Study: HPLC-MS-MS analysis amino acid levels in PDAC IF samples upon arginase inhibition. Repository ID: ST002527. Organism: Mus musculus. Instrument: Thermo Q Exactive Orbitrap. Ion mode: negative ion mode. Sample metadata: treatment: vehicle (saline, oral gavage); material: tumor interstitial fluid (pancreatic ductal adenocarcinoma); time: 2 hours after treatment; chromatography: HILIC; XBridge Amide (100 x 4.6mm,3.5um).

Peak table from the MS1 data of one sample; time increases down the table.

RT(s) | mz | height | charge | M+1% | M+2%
346 | 157.0140 | 2.8e4 | - | - | -
346 | 246.0807 | 2.7e4 | - | - | -
346 | 174.0127 | 2.3e4 | - | - | -
347 | 210.1038 | 1.8e5 | - | - | -
347 | 263.0408 | 1.6e5 | - | - | -
347 | 117.0459 | 1.1e5 | - | - | -
347 | 460.2836 | 9.1e4 | - | - | -
347 | 199.0194 | 8.6e4 | - | - | -
347 | 221.0668 | 8.0e4 | - | - | -
347 | 270.1248 | 6.5e4 | - | - | -
347 | 83.0142 | 6.1e4 | - | - | -
347 | 187.0614 | 5.5e4 | - | - | -
347 | 374.1460 | 4.2e4 | - | - | -
347 | 295.0529 | 4.1e4 | - | - | -
347 | 284.0557 | 4.1e4 | - | - | -
347 | 186.0774 | 3.6e4 | - | - | -
347 | 317.0998 | 2.5e4 | - | - | -
349 | 80.9171 | 8.5e5 | - | - | -
349 | 161.0457 | 1.8e5 | - | - | -
349 | 293.0547 | 1.7e5 | - | - | -
349 | 147.0664 | 1.1e5 | - | - | -
349 | 339.0725 | 8.2e4 | - | - | -
349 | 320.1751 | 8.1e4 | - | - | -
349 | 143.0463 | 4.8e4 | - | - | -
349 | 220.0616 | 4.4e4 | - | - | -
349 | 308.1003 | 4.0e4 | - | - | -
349 | 100.0404 | 3.9e4 | - | - | -
349 | 189.1135 | 3.5e4 | - | - | -
349 | 274.0205 | 3.2e4 | - | - | -
349 | 196.9945 | 2.9e4 | - | - | -
349 | 175.0615 | 2.5e4 | - | - | -
350 | 480.3100 | 6.9e5 | 1 | 26 | -
350 | 165.0559 | 4.9e5 | 1 | 8 | -
350 | 200.1294 | 3.4e5 | - | - | -
350 | 192.0828 | 2.6e5 | 2 | 15 | -
350 | 359.2919 | 2.4e5 | - | - | -
350 | 211.1341 | 1.2e5 | - | - | -
350 | 306.1591 | 6.0e4 | - | - | -
350 | 331.1152 | 4.8e4 | - | - | -
350 | 197.1548 | 3.5e4 | - | - | -
350 | 97.0407 | 3.1e4 | - | - | -
350 | 161.0094 | 3.0e4 | - | - | -
350 | 434.2668 | 2.9e4 | - | - | -
352 | 369.2289 | 5.7e5 | 1 | 23 | -
352 | 478.2946 | 2.7e5 | 1 | 29 | -
352 | 138.0562 | 4.3e4 | - | - | -
352 | 337.0044 | 2.9e4 | - | - | -
352 | 193.0719 | 2.7e4 | - | - | -
352 | 420.3317 | 2.5e4 | - | - | -
352 | 303.0489 | 2.0e4 | - | - | -
353 | 452.2788 | 6.5e5 | 1 | 26 | -
353 | 157.0871 | 4.9e5 | 1 | 9 | -
353 | 178.0671 | 4.9e5 | 2 | 14 | -
353 | 185.0750 | 4.1e5 | 2 | 16 | -
353 | 371.1574 | 2.9e5 | 1 | 18 | -
353 | 476.2786 | 2.8e5 | 1 | 33 | -
353 | 179.0351 | 1.9e5 | - | - | -
353 | 151.0514 | 1.7e5 | - | - | -
353 | 211.0725 | 1.4e5 | - | - | -
353 | 298.1848 | 1.0e5 | 1 | 30 | -
353 | 169.0872 | 7.1e4 | - | - | -
353 | 149.0245 | 6.2e4 | - | - | -
353 | 257.0785 | 5.7e4 | - | - | -
353 | 389.2107 | 5.5e4 | - | - | -
353 | 177.1650 | 5.0e4 | - | - | -
353 | 187.0282 | 4.7e4 | - | - | -
353 | 186.0728 | 4.0e4 | - | - | -
353 | 375.1853 | 3.9e4 | - | - | -
353 | 173.0458 | 3.3e4 | - | - | -
353 | 345.1563 | 3.0e4 | - | - | -
353 | 315.2544 | 2.2e4 | - | - | -
353 | 399.0075 | 2.2e4 | - | - | -
353 | 121.0140 | 2.0e4 | - | - | -
354 | 353.2339 | 5.4e5 | 1 | 21 | -
354 | 357.1415 | 4.1e5 | 1 | 17 | 10
354 | 198.1138 | 2.7e5 | - | - | -
354 | 304.0789 | 1.3e5 | - | - | -
354 | 189.0042 | 1.1e5 | - | - | -
354 | 287.0887 | 8.9e4 | - | - | -
354 | 415.1405 | 5.1e4 | - | - | -
354 | 438.2998 | 5.1e4 | - | - | -
354 | 180.0380 | 4.6e4 | - | - | -
354 | 342.0948 | 4.4e4 | - | - | -
354 | 179.0650 | 4.2e4 | - | - | -
354 | 199.0976 | 4.1e4 | - | - | -
354 | 299.2229 | 2.7e4 | - | - | -
354 | 242.9698 | 1.9e4 | - | - | -
356 | 120.0384 | 1.8e5 | - | - | -
356 | 228.1605 | 1.1e5 | - | - | -
356 | 229.1445 | 1.0e5 | - | - | -
356 | 151.0402 | 9.8e4 | - | - | -
356 | 295.0458 | 7.3e4 | - | - | -
356 | 60.0198 | 4.7e4 | - | - | -
356 | 200.0025 | 3.7e4 | - | - | -
356 | 127.8975 | 3.5e4 | - | - | -
356 | 284.0888 | 3.4e4 | - | - | -
356 | 119.0394 | 2.2e4 | - | - | -
356 | 165.0670 | 2.0e4 | - | - | -
357 | 112.0171 | 2.5e5 | - | - | -
357 | 111.0152 | 2.5e5 | - | - | -
357 | 185.0818 | 8.7e4 | - | - | -
357 | 123.0565 | 3.8e4 | - | - | -
357 | 395.0973 | 3.6e4 | - | - | -
357 | 445.1876 | 3.1e4 | - | - | -
357 | 148.0616 | 2.9e4 | - | - | -
357 | 377.2702 | 2.3e4 | - | - | -
359 | 353.1108 | 1.5e5 | - | - | -
359 | 309.2074 | 9.6e4 | - | - | -
359 | 215.8249 | 5.8e4 | - | - | -
359 | 139.0513 | 3.7e4 | - | - | -
359 | 150.0562 | 3.2e4 | - | - | -
359 | 66.0116 | 2.3e4 | - | - | -
359 | 114.9207 | 2.2e4 | - | - | -
360 | 208.9963 | 2.1e5 | - | - | -
360 | 285.0365 | 1.5e5 | - | - | -
360 | 148.9937 | 8.9e4 | - | - | -
360 | 168.9787 | 8.5e4 | - | - | -
360 | 184.9527 | 8.0e4 | - | - | -
360 | 261.0030 | 5.7e4 | - | - | -
360 | 113.0356 | 4.6e4 | - | - | -
360 | 163.0403 | 2.6e4 | - | - | -
362 | 112.0171 | 4.3e5 | - | - | -
362 | 193.0232 | 3.1e5 | - | - | -
362 | 146.9968 | 2.3e5 | - | - | -
362 | 268.7394 | 1.1e5 | - | - | -
362 | 297.2073 | 7.5e4 | - | - | -
362 | 279.9463 | 6.7e4 | - | - | -
362 | 245.0295 | 4.6e4 | - | - | -
362 | 270.7380 | 3.8e4 | - | - | -
362 | 127.0514 | 3.5e4 | - | - | -
363 | 190.9463 | 3.6e5 | - | - | -
363 | 192.9442 | 3.5e5 | - | - | -
363 | 169.8498 | 1.5e5 | - | - | -
363 | 167.8516 | 1.1e5 | - | - | -
363 | 266.7407 | 1.1e5 | - | - | -
363 | 213.8258 | 9.7e4 | - | - | -
363 | 152.8515 | 8.8e4 | - | - | -
363 | 211.8272 | 8.5e4 | - | - | -
363 | 180.8270 | 7.2e4 | - | - | -
363 | 269.0092 | 6.9e4 | - | - | -
363 | 91.0555 | 6.4e4 | - | - | -
363 | 277.1836 | 6.4e4 | - | - | -
363 | 180.8132 | 5.8e4 | - | - | -
363 | 220.7670 | 5.7e4 | - | - | -
363 | 160.9221 | 5.5e4 | - | - | -
363 | 61.0203 | 5.4e4 | - | - | -
363 | 264.7424 | 5.1e4 | - | - | -
363 | 230.9001 | 4.3e4 | - | - | -
363 | 395.2754 | 4.0e4 | - | - | -
363 | 228.9021 | 3.2e4 | - | - | -
363 | 212.9282 | 3.0e4 | - | - | -
363 | 254.9156 | 2.2e4 | - | - | -
365 | 204.0667 | 6.1e5 | 1 | 11 | -
365 | 285.2071 | 2.6e5 | - | - | -
365 | 110.9764 | 1.2e5 | - | - | -
365 | 111.0528 | 1.2e5 | - | - | -
365 | 182.8250 | 1.2e5 | - | - | -
365 | 154.8494 | 1.1e5 | - | - | -
365 | 253.9671 | 1.1e5 | - | - | -
365 | 319.0050 | 9.9e4 | - | - | -
365 | 281.9443 | 7.0e4 | - | - | -
365 | 254.9195 | 6.7e4 | - | - | -
365 | 473.2185 | 6.5e4 | - | - | -
365 | 198.7989 | 5.8e4 | - | - | -
365 | 178.8940 | 5.8e4 | - | - | -
365 | 184.8230 | 5.7e4 | - | - | -
365 | 176.8960 | 5.7e4 | - | - | -
365 | 186.1137 | 5.4e4 | - | - | -
365 | 296.9292 | 5.4e4 | - | - | -
365 | 254.9222 | 5.4e4 | - | - | -
365 | 275.0552 | 4.9e4 | - | - | -
365 | 439.2254 | 4.1e4 | - | - | -
365 | 239.1653 | 3.8e4 | - | - | -
365 | 156.8465 | 3.7e4 | - | - | -
365 | 140.8727 | 3.1e4 | - | - | -
366 | 254.8822 | 2.0e5 | - | - | -
366 | 271.9597 | 1.9e5 | - | - | -
366 | 329.1375 | 1.4e5 | - | - | -
366 | 136.8776 | 1.3e5 | - | - | -
366 | 138.8755 | 1.3e5 | - | - | -
366 | 222.7649 | 1.2e5 | - | - | -
366 | 226.9561 | 1.2e5 | - | - | -
366 | 224.7629 | 1.0e5 | - | - | -
366 | 228.9539 | 1.0e5 | - | - | -
366 | 255.9649 | 1.0e5 | - | - | -
366 | 218.0460 | 9.1e4 | - | - | -
366 | 141.0115 | 7.7e4 | - | - | -
366 | 286.0660 | 7.4e4 | - | - | -
366 | 176.9049 | 7.2e4 | - | - | -
366 | 297.1247 | 6.5e4 | - | - | -
366 | 288.0640 | 6.1e4 | - | - | -
366 | 162.9201 | 5.9e4 | - | - | -
366 | 254.9473 | 5.3e4 | - | - | -
366 | 171.8479 | 5.3e4 | - | - | -
366 | 286.9777 | 5.3e4 | - | - | -
366 | 115.0150 | 4.2e4 | - | - | -
366 | 91.0506 | 4.0e4 | - | - | -
366 | 218.8960 | 3.5e4 | - | - | -
366 | 80.8902 | 3.4e4 | - | - | -
368 | 166.0511 | 6.0e5 | 1 | 8 | -
